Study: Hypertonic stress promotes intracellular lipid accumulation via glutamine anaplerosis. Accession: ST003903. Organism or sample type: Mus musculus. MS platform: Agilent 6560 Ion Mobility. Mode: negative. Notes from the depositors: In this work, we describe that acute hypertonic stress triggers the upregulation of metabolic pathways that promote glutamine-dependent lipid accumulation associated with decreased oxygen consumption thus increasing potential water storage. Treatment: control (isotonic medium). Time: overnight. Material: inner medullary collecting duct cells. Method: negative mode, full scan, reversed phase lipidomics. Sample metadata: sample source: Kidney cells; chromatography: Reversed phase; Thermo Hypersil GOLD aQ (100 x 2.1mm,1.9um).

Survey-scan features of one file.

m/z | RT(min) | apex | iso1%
469.3514 | 11.18 | 1.0e4 | -
568.2624 | 11.18 | 1.0e4 | -
782.6187 | 11.18 | 9.6e3 | -
735.3888 | 11.18 | 9.5e3 | -
545.3305 | 11.18 | 9.4e3 | -
457.2780 | 11.18 | 9.4e3 | -
513.3396 | 11.18 | 9.0e3 | -
593.5141 | 11.20 | 2.2e4 | -
749.6289 | 11.20 | 2.0e4 | 50
605.5499 | 11.20 | 1.8e4 | -
653.5596 | 11.20 | 1.7e4 | -
695.5782 | 11.20 | 1.7e4 | -
677.5687 | 11.20 | 1.6e4 | -
665.6031 | 11.20 | 1.6e4 | -
695.6126 | 11.20 | 1.5e4 | -
445.2427 | 11.20 | 1.5e4 | -
596.5302 | 11.20 | 1.5e4 | -
871.5414 | 11.20 | 1.4e4 | -
387.2011 | 11.20 | 1.4e4 | -
766.5359 | 11.20 | 1.4e4 | -
579.4974 | 11.20 | 1.4e4 | -
545.2933 | 11.20 | 1.3e4 | -
313.2375 | 11.20 | 1.3e4 | -
373.1851 | 11.20 | 1.3e4 | -
768.5546 | 11.20 | 1.3e4 | -
859.5157 | 11.20 | 1.2e4 | -
341.2323 | 11.20 | 1.2e4 | -
791.6538 | 11.20 | 1.2e4 | -
329.1601 | 11.20 | 1.1e4 | -
475.2554 | 11.20 | 1.1e4 | -
411.3472 | 11.20 | 1.1e4 | -
355.2842 | 11.20 | 1.1e4 | -
629.3219 | 11.20 | 1.1e4 | -
863.6926 | 11.20 | 1.1e4 | -
315.1439 | 11.20 | 1.1e4 | -
441.3202 | 11.20 | 1.0e4 | -
869.6942 | 11.20 | 1.0e4 | -
715.3794 | 11.20 | 1.0e4 | -
369.3001 | 11.20 | 9.9e3 | -
447.2570 | 11.20 | 9.2e3 | -
